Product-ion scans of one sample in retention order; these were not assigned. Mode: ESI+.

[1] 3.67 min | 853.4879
183.1241 = 100
184.1271 = 13
211.1227 = 46
217.1126 = 10
229.1353 = 13
231.1497 = 11
266.0959 = 41
324.2150 = 23
385.1780 = 82
386.1829 = 19
413.1738 = 91
414.1772 = 20
441.3011 = 36
442.3053 = 9
482.2370 = 11
510.2310 = 36
511.2371 = 11
595.3235 = 49
596.3254 = 13
623.3180 = 40
624.3216 = 23
736.4062 = 12

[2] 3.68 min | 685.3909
70.0216 = 3
86.0576 = 5
110.0363 = 3
120.0472 = 5
129.0711 = 3
136.0450 = 3
163.0121 = 3
183.1250 = 4
184.0827 = 4
197.1058 = 3
211.1229 = 3
229.1350 = 5
244.1092 = 3
245.1084 = 2
263.1205 = 2
429.2415 = 2
461.2641 = 4
475.2528 = 4
572.3055 = 26
573.3101 = 8
682.3364 = 3
685.3912 = 100

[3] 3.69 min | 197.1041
83.0209 = 9
98.9382 = 9
110.0119 = 11
110.0358 = 30
123.0098 = 20
125.0378 = 21
138.0352 = 100
139.0377 = 6
195.0630 = 26

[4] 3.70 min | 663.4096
70.0229 = 13
86.0573 = 7
110.0358 = 6
120.0469 = 7
129.0706 = 8
136.0462 = 5
183.1244 = 23
197.1045 = 5
211.1223 = 7
229.1349 = 100
230.1376 = 16
239.1194 = 8
322.1627 = 26
323.1674 = 7
439.2852 = 5

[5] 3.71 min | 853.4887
70.0225 = 15
120.0484 = 20
183.1236 = 100
211.1219 = 98
217.1113 = 38
229.1340 = 37
231.1519 = 21
245.1119 = 27
268.1505 = 18
324.2158 = 47
385.1797 = 22
387.2296 = 36
413.1752 = 29
415.2254 = 21
439.2860 = 21
441.3008 = 98
442.3034 = 28
484.2925 = 21
512.2838 = 22
625.3695 = 30
738.4604 = 24
851.4291 = 26

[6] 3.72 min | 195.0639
83.0207 = 9
109.0042 = 5
110.0361 = 27
123.0098 = 15
125.0386 = 9
138.0354 = 100
195.0639 = 26

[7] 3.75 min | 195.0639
83.0202 = 6
109.0048 = 5
110.0360 = 25
123.0099 = 17
125.0385 = 4
138.0354 = 100
139.0375 = 5
195.0639 = 24

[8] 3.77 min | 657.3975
70.0220 = 31
86.0572 = 29
110.0366 = 22
120.0466 = 30
129.0698 = 15
136.0448 = 21
183.1244 = 67
184.0828 = 15
195.0612 = 21
211.1214 = 58
217.1118 = 58
228.1510 = 100
229.1346 = 21
245.1087 = 38
281.1332 = 27
283.1476 = 80
342.1693 = 16
430.2281 = 16
472.2862 = 14
655.2389 = 15
655.2946 = 15
655.3408 = 17

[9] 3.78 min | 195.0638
83.0206 = 9
109.0045 = 6
110.0361 = 27
123.0096 = 17
138.0354 = 100
195.0643 = 24

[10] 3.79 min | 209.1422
98.0226 = 5
123.0223 = 82
124.0301 = 38
125.0377 = 21
137.0400 = 6
138.0970 = 7
139.0922 = 7
151.0557 = 5
154.0445 = 6
166.0829 = 18
167.0909 = 100
168.0949 = 4
209.1427 = 24

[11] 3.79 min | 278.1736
91.0157 = 39
105.0339 = 47
115.0196 = 14
117.0359 = 56
129.0378 = 24
141.0394 = 7
155.0567 = 39
178.0523 = 28
179.0595 = 37
191.0613 = 100
192.0673 = 26
193.0762 = 17
203.0627 = 31
204.0700 = 35
205.0781 = 54
206.0823 = 9
217.0792 = 13
218.0876 = 70
219.0909 = 13
233.1125 = 66
234.1155 = 11
278.1746 = 32

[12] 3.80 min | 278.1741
91.0158 = 46
105.0340 = 57
115.0198 = 17
117.0360 = 65
129.0377 = 23
141.0396 = 10
155.0569 = 38
178.0522 = 30
179.0596 = 38
190.0535 = 8
191.0615 = 100
192.0670 = 29
193.0764 = 16
203.0627 = 36
204.0697 = 33
205.0780 = 53
217.0797 = 15
218.0876 = 67
219.0908 = 13
233.1127 = 60
234.1158 = 11
278.1740 = 26

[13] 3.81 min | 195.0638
83.0200 = 8
110.0362 = 24
123.0097 = 15
138.0354 = 100
195.0638 = 26

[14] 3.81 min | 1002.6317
70.0218 = 1
86.0570 = 2
120.0466 = 1
136.0449 = 1
152.0790 = 1
163.0107 = 2
180.0801 = 1
183.1232 = 1
229.1347 = 3
293.1683 = 1
388.2126 = 1
412.2737 = 1
487.2923 = 1
493.2941 = 1
588.3427 = 1
758.4426 = 1
760.4649 = 2
871.5324 = 1
999.4637 = 1
1000.4576 = 2
1000.6051 = 2
1002.6290 = 100

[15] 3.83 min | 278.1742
91.0159 = 45
105.0339 = 53
115.0200 = 16
117.0360 = 59
129.0378 = 24
141.0392 = 9
155.0569 = 35
178.0518 = 31
179.0595 = 37
191.0611 = 100
192.0667 = 29
193.0770 = 15
203.0625 = 36
204.0699 = 36
205.0780 = 54
206.0820 = 9
217.0797 = 13
218.0874 = 65
219.0912 = 12
233.1121 = 57
234.1160 = 10
278.1738 = 23

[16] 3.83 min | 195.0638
83.0201 = 6
110.0360 = 24
123.0095 = 14
138.0356 = 100
195.0639 = 27

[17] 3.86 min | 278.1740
91.0158 = 52
105.0340 = 59
115.0200 = 18
117.0359 = 57
129.0375 = 25
141.0392 = 11
155.0569 = 38
178.0519 = 29
179.0594 = 42
191.0611 = 100
192.0672 = 28
193.0754 = 16
203.0628 = 36
204.0698 = 36
205.0783 = 58
206.0816 = 8
217.0800 = 14
218.0877 = 76
219.0908 = 10
233.1119 = 60
234.1159 = 10
278.1737 = 25

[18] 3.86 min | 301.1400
91.0150 = 12
105.0351 = 13
110.0368 = 7
111.0561 = 14
124.0291 = 6
130.0329 = 7
137.0401 = 8
138.0470 = 12
144.0489 = 8
145.0710 = 5
146.0309 = 9
146.0656 = 9
151.0582 = 9
153.0734 = 100
154.0777 = 7
175.0960 = 5
188.0450 = 6
229.1504 = 17
239.1010 = 5
255.1303 = 5
257.1446 = 15
301.1415 = 25

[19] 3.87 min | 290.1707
80.9931 = 5
81.0293 = 5
91.0149 = 5
105.0339 = 5
109.0659 = 7
110.0396 = 5
119.0524 = 5
120.0471 = 6
129.0713 = 5
133.0686 = 7
137.0385 = 8
148.0578 = 9
164.0479 = 6
176.0538 = 11
204.0544 = 15
205.0600 = 9
206.0675 = 5
247.1116 = 19
248.1210 = 100
249.1241 = 19
262.1726 = 6
290.1710 = 32

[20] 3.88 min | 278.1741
91.0156 = 51
105.0339 = 48
115.0195 = 18
117.0357 = 66
129.0376 = 24
141.0393 = 9
155.0569 = 33
168.0379 = 10
178.0520 = 32
179.0593 = 36
190.0527 = 10
191.0610 = 100
192.0664 = 27
193.0756 = 15
203.0626 = 38
204.0702 = 35
205.0779 = 50
217.0791 = 13
218.0872 = 65
219.0909 = 12
233.1119 = 55
278.1733 = 22

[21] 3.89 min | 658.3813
70.0234 = 14
86.0571 = 9
120.0468 = 11
129.0708 = 15
136.0457 = 12
156.0484 = 6
159.0641 = 7
163.0109 = 7
183.1242 = 19
195.0626 = 6
211.1219 = 14
217.1103 = 24
229.1339 = 100
230.1357 = 12
245.1075 = 11
278.1755 = 6
281.1321 = 12
283.1488 = 33
430.2309 = 6
473.2732 = 6
655.3074 = 7
656.3126 = 10

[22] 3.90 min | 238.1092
97.9527 = 9
98.9388 = 100
116.9516 = 56
119.0520 = 8
120.0472 = 11
124.0761 = 6
130.0338 = 33
134.9636 = 23
139.9716 = 12
145.0697 = 7
148.0820 = 6
152.9774 = 12
159.0876 = 8
162.0280 = 7
173.0452 = 6
178.0600 = 14
181.0723 = 8
192.0807 = 7
194.9944 = 9
223.0636 = 7
236.1069 = 6
236.1368 = 6

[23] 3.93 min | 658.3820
70.0223 = 20
84.0405 = 16
86.0561 = 20
110.0359 = 20
120.0485 = 31
129.0693 = 34
136.0454 = 25
183.1231 = 40
195.0648 = 25
211.1194 = 27
228.1498 = 15
229.1352 = 100
245.1075 = 15
263.1205 = 13
281.1369 = 15
282.1325 = 16
283.1490 = 30
309.1906 = 23
655.2859 = 15
656.2305 = 17
656.3248 = 14
656.3693 = 17

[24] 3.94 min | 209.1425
82.0129 = 12
125.0748 = 100
126.0776 = 7
139.0549 = 5
149.0769 = 4
167.0908 = 15
209.1421 = 21

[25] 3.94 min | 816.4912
86.0570 = 13
120.0490 = 5
136.0448 = 100
137.0482 = 8
157.1053 = 7
185.1031 = 7
207.0906 = 5
235.0886 = 12
245.1667 = 10
249.1420 = 6
310.1993 = 8
338.1973 = 47
339.1997 = 7
348.1815 = 10
473.2708 = 28
474.2746 = 7
501.2671 = 75
502.2708 = 21
572.3050 = 62
573.3109 = 23
574.3141 = 5
685.3888 = 5

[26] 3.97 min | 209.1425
82.0126 = 17
125.0746 = 100
126.0783 = 5
167.0910 = 12
209.1423 = 14

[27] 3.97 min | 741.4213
227.0980 = 13
231.1494 = 5
255.0947 = 56
256.0984 = 10
283.0921 = 100
284.0948 = 18
380.1511 = 90
381.1541 = 22
465.2432 = 9
493.2408 = 22
494.2443 = 7

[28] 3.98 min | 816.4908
86.0569 = 23
136.0451 = 100
137.0480 = 12
157.1051 = 8
183.1252 = 5
185.1033 = 11
211.1224 = 6
229.1349 = 6
235.0883 = 10
245.1666 = 11
249.1404 = 6
310.1984 = 7
338.1960 = 50
339.1976 = 7
348.1802 = 9
473.2716 = 28
474.2712 = 6
501.2678 = 81
502.2698 = 19
572.3077 = 49
573.3096 = 18
685.3867 = 6

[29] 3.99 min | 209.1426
82.0123 = 16
125.0746 = 100
126.0773 = 5
167.0908 = 13
209.1425 = 16

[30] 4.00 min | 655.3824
70.0222 = 21
86.0577 = 6
110.0350 = 5
120.0473 = 7
129.0692 = 5
156.0732 = 5
183.1240 = 70
184.1286 = 7
211.1215 = 30
212.1249 = 7
217.1108 = 4
228.1501 = 63
229.1516 = 14
253.1372 = 4
281.1332 = 100
282.1371 = 18
309.1898 = 5
428.2108 = 26
429.2155 = 8
525.2705 = 4

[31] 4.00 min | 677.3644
70.0228 = 1
120.0483 = 2
127.0533 = 1
129.0691 = 2
136.0442 = 2
183.1237 = 1
189.0603 = 1
229.1379 = 1
245.1055 = 1
250.1331 = 4
307.1727 = 3
309.1878 = 1
335.2090 = 2
347.1581 = 2
397.2111 = 1
422.2003 = 4
494.2697 = 23
495.2717 = 8
632.3433 = 1
675.2669 = 1
675.3527 = 1
677.3651 = 100

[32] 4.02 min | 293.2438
136.0686 = 12
150.0864 = 6
151.0939 = 49
152.0973 = 6
178.1204 = 5
193.1461 = 100
194.1490 = 12
293.2436 = 14

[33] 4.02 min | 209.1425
70.0230 = 6
82.0126 = 11
98.0231 = 6
125.0749 = 100
138.0962 = 7
149.0773 = 6
154.0452 = 5
167.0333 = 5
167.0907 = 15
169.0492 = 36
193.0522 = 32
209.1414 = 16

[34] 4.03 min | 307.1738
91.0164 = 6
98.9398 = 6
103.0180 = 6
105.0329 = 7
107.0497 = 6
110.0363 = 13
120.0485 = 12
121.0690 = 5
124.0806 = 16
133.0699 = 6
146.0683 = 5
150.0600 = 6
188.0810 = 9
189.0150 = 7
217.0683 = 5
235.0948 = 6
241.0737 = 7
262.1113 = 6
279.0616 = 6
283.1871 = 7
305.1547 = 5
307.1743 = 100

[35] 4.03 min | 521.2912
110.0355 = 5
120.0474 = 5
129.0710 = 5
136.0443 = 5
179.0909 = 5
195.0643 = 10
207.0915 = 6
249.1091 = 5
295.1119 = 60
296.1171 = 7
338.1906 = 7
362.1942 = 9
363.1983 = 4
408.2028 = 100
409.2045 = 21
521.2917 = 74

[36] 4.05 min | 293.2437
136.0679 = 10
150.0861 = 7
151.0942 = 52
152.0967 = 5
193.1456 = 100
194.1494 = 11
293.2430 = 12

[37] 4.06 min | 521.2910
84.0413 = 8
86.0568 = 11
110.0351 = 8
120.0485 = 22
129.0687 = 11
136.0455 = 8
155.0551 = 6
191.0425 = 5
195.0652 = 29
211.1265 = 6
217.0640 = 6
224.1525 = 7
225.1031 = 11
295.1097 = 62
296.1165 = 11
338.1942 = 6
362.1949 = 14
408.2024 = 94
409.2052 = 35
519.2149 = 10
519.2565 = 8
521.2917 = 100

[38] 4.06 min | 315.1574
103.0178 = 4
105.0339 = 7
137.0394 = 6
138.0478 = 25
151.0573 = 5
152.0660 = 5
166.0823 = 4
167.0909 = 100
168.0937 = 12
271.1623 = 7
315.1562 = 8

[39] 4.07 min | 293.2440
136.0680 = 14
137.0743 = 6
150.0863 = 8
151.0943 = 54
152.0956 = 6
178.1205 = 6
193.1458 = 100
194.1492 = 16
293.2426 = 16

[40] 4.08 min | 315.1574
103.0171 = 7
105.0337 = 7
110.0352 = 4
130.0322 = 4
137.0417 = 4
138.0480 = 26
151.0552 = 7
167.0910 = 100
168.0944 = 9
271.1625 = 11
315.1567 = 8

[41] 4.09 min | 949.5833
86.0568 = 5
183.1250 = 5
225.1043 = 7
229.1341 = 4
263.1590 = 8
310.1990 = 5
338.1946 = 19
393.2421 = 5
437.2703 = 15
517.3333 = 4
519.3478 = 5
520.3077 = 18
521.3109 = 4
538.3235 = 8
602.4315 = 5
619.3834 = 21
620.3915 = 4
630.4265 = 10
631.4234 = 4
637.3882 = 6
708.4298 = 17
949.5813 = 100

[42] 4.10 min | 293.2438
105.0332 = 6
136.0680 = 12
150.0875 = 10
151.0941 = 55
152.0963 = 6
166.1328 = 9
178.1209 = 8
193.1467 = 100
194.1484 = 18
293.2444 = 12

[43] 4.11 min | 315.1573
80.9921 = 6
93.0319 = 8
95.0472 = 7
98.9380 = 12
103.0179 = 15
105.0355 = 9
110.0388 = 6
120.0478 = 15
121.0308 = 6
122.0631 = 10
129.0714 = 8
130.0321 = 7
137.0390 = 6
138.0476 = 31
150.0634 = 6
152.0659 = 6
167.0917 = 100
168.0968 = 6
268.0797 = 8
271.1627 = 7
292.9692 = 6
315.1553 = 12

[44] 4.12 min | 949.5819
211.1220 = 7
225.1040 = 6
229.1337 = 10
263.1572 = 14
310.1989 = 5
338.1951 = 14
437.2692 = 11
519.3527 = 5
520.3113 = 13
538.3206 = 7
619.3792 = 21
620.3903 = 7
630.4178 = 14
632.4297 = 5
637.3990 = 6
708.4275 = 9
709.4279 = 5
802.5170 = 5
946.4634 = 5
947.5224 = 10
947.5846 = 6
949.5779 = 100

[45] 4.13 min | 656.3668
70.0225 = 13
183.1253 = 4
229.1344 = 100
230.1368 = 17
281.1342 = 37
282.1367 = 9

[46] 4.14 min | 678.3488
86.0572 = 3
120.0472 = 2
229.1343 = 7
285.1083 = 3
382.1667 = 9
422.2002 = 7
468.2047 = 6
495.2551 = 12
496.2567 = 5
564.2843 = 2
565.2618 = 49
566.2651 = 15
567.2708 = 4
678.3486 = 100

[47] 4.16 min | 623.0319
125.9586 = 5
269.9206 = 5
287.9332 = 5
289.9283 = 8
290.9120 = 6
329.9457 = 5
331.9416 = 14
351.9487 = 11
353.9450 = 5
373.9558 = 4
393.9624 = 27
395.9589 = 4
413.9694 = 16
415.9645 = 15
455.9811 = 21
457.9769 = 6
475.9878 = 24
477.9848 = 39
540.0038 = 100
541.0057 = 10
558.0152 = 31
623.0318 = 76

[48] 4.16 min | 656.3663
70.0223 = 17
183.1252 = 5
184.0806 = 5
229.1348 = 100
230.1378 = 13
281.1340 = 39
282.1377 = 9
428.2093 = 4

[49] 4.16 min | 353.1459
70.0193 = 5
80.9934 = 6
84.0409 = 7
86.0563 = 4
98.9372 = 4
105.0348 = 4
110.0355 = 6
120.0495 = 5
128.0392 = 5
136.0476 = 5
164.0803 = 4
192.1163 = 4
194.0920 = 4
223.0647 = 4
255.0465 = 5
268.1048 = 5
278.1969 = 10
279.2042 = 4
308.1150 = 5
333.1533 = 4
351.2094 = 5
353.1456 = 100

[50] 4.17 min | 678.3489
70.0233 = 5
80.9924 = 3
86.0579 = 5
120.0479 = 4
129.0697 = 7
183.1248 = 5
195.0655 = 6
217.1096 = 4
219.1282 = 4
229.1336 = 23
230.1404 = 4
282.1635 = 3
382.1636 = 11
384.1880 = 4
422.2033 = 8
468.2055 = 7
473.2742 = 4
495.2549 = 9
565.2619 = 41
566.2635 = 21
676.2393 = 4
678.3487 = 100

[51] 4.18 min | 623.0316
125.9593 = 5
269.9203 = 5
287.9321 = 5
289.9275 = 9
290.9125 = 5
291.9240 = 5
331.9413 = 15
351.9496 = 10
353.9448 = 6
373.9543 = 6
393.9614 = 27
395.9574 = 5
413.9692 = 19
415.9643 = 17
455.9815 = 22
457.9789 = 7
475.9888 = 26
477.9842 = 40
540.0037 = 100
541.0046 = 10
558.0142 = 37
623.0318 = 77

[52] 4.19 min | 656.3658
70.0221 = 16
86.0565 = 4
110.0362 = 4
120.0486 = 7
183.1239 = 5
211.1208 = 4
229.1344 = 100
230.1371 = 14
281.1338 = 38
282.1366 = 9

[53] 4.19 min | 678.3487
120.0462 = 5
129.0692 = 5
182.0928 = 4
183.1247 = 4
195.0623 = 4
207.0942 = 4
210.0907 = 4
217.1113 = 8
229.1342 = 26
230.1362 = 4
279.1528 = 4
307.1512 = 9
321.1392 = 4
323.2068 = 4
382.1677 = 8
422.2043 = 6
495.2577 = 12
564.2780 = 4
565.2617 = 45
566.2632 = 14
675.3631 = 5
678.3499 = 100

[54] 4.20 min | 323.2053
82.0250 = 21
96.0433 = 11
105.0322 = 4
110.0363 = 8
113.0346 = 5
130.0339 = 5
138.0344 = 5
138.0967 = 100
139.0997 = 6
157.0768 = 4
166.0948 = 8
184.1078 = 6
249.1731 = 4
251.1958 = 19
278.1148 = 4
279.1297 = 7
295.1872 = 13
296.1876 = 5
297.2052 = 34
321.1895 = 37
323.2032 = 13

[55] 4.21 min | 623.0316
125.9597 = 4
269.9214 = 5
287.9323 = 5
289.9276 = 8
290.9131 = 5
331.9419 = 14
351.9478 = 10
353.9448 = 6
373.9548 = 5
393.9621 = 25
395.9565 = 6
413.9692 = 15
415.9646 = 15
455.9818 = 21
457.9776 = 7
475.9890 = 24
477.9844 = 42
478.9832 = 5
540.0036 = 100
541.0053 = 9
558.0150 = 33
623.0313 = 83

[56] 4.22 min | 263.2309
84.0407 = 11
95.0128 = 12
97.9533 = 8
98.9384 = 31
102.9333 = 9
110.0371 = 8
116.9537 = 8
120.0478 = 30
121.0455 = 8
133.0694 = 7
135.0588 = 13
136.0719 = 10
137.0758 = 13
150.0886 = 15
151.0949 = 86
152.1001 = 15
176.0809 = 10
178.1196 = 19
193.1476 = 89
194.1505 = 19
221.1811 = 18
263.2302 = 100

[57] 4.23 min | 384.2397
80.9936 = 31
86.0562 = 13
105.0331 = 12
110.0372 = 14
120.0485 = 17
129.0695 = 15
136.0451 = 10
141.0722 = 18
157.0689 = 100
158.0695 = 9
181.0825 = 9
185.0523 = 11
195.0665 = 11
195.1242 = 8
195.1622 = 11
225.1390 = 50
226.1427 = 12
231.1054 = 15
280.1252 = 13
327.1687 = 23
345.1826 = 29
363.1945 = 16

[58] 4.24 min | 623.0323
125.9591 = 5
269.9194 = 5
287.9330 = 6
289.9282 = 7
290.9131 = 5
291.9237 = 6
329.9467 = 6
331.9418 = 17
351.9495 = 11
353.9440 = 6
393.9625 = 25
395.9572 = 5
413.9694 = 17
415.9658 = 14
455.9824 = 22
457.9781 = 7
475.9888 = 22
477.9840 = 40
540.0033 = 100
541.0038 = 9
558.0148 = 33
623.0317 = 75

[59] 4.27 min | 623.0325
125.9590 = 4
287.9331 = 5
289.9284 = 8
290.9134 = 5
329.9467 = 4
331.9413 = 11
333.9378 = 4
351.9500 = 8
353.9444 = 5
393.9625 = 23
413.9692 = 14
415.9646 = 14
455.9815 = 19
457.9786 = 7
475.9889 = 23
477.9850 = 42
540.0037 = 100
541.0063 = 10
558.0151 = 32
623.0316 = 77

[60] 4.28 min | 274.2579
70.0208 = 7
88.0372 = 14
91.0142 = 8
98.9387 = 6
106.0502 = 6
115.0200 = 5
117.0363 = 10
136.0454 = 5
155.0546 = 7
162.0635 = 4
174.0633 = 7
191.0622 = 20
203.0639 = 5
205.0787 = 6
217.0753 = 5
218.0848 = 8
230.0648 = 4
230.2276 = 8
233.1126 = 8
256.2439 = 13
257.2480 = 4
274.2577 = 100

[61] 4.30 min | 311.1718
98.9361 = 6
107.0500 = 8
111.0093 = 11
112.0511 = 5
116.9536 = 13
125.0264 = 7
153.0256 = 31
156.0526 = 5
163.0818 = 8
166.1312 = 8
177.0647 = 5
181.0981 = 9
191.0831 = 21
195.0936 = 5
201.0769 = 5
209.0947 = 100
210.0996 = 11
237.0928 = 9
268.1672 = 5
269.0788 = 5
283.1845 = 7
309.0567 = 5

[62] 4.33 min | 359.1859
96.0415 = 5
98.9413 = 4
110.0359 = 10
120.0472 = 12
121.0673 = 9
130.0330 = 4
138.0970 = 100
139.0996 = 8
165.0710 = 4
172.0858 = 13
256.9461 = 5
274.9637 = 5
285.1795 = 24
292.9727 = 9
313.1437 = 4
331.1879 = 51
332.1912 = 8
357.1887 = 8

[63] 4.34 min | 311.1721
81.0280 = 11
93.0322 = 9
95.0486 = 16
105.0327 = 9
107.0501 = 9
111.0085 = 13
121.0689 = 9
131.0538 = 12
133.0706 = 8
163.0828 = 13
167.0333 = 50
168.0348 = 8
180.1487 = 12
184.0507 = 15
185.0461 = 100
186.0555 = 10
191.0813 = 20
209.0958 = 54
210.1006 = 9
213.0453 = 9
266.1104 = 32
283.1846 = 13

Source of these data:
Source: Paenibacillus
Acquired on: impact HD
Study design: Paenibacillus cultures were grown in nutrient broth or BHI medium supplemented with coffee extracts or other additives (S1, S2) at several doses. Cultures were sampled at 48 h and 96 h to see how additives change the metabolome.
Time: 96 h
Treatment: coffee extract
Material: bacterial culture extract
Medium: Nutrient Broth
Study: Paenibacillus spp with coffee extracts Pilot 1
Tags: Paenibacillus, Coffee
Accession: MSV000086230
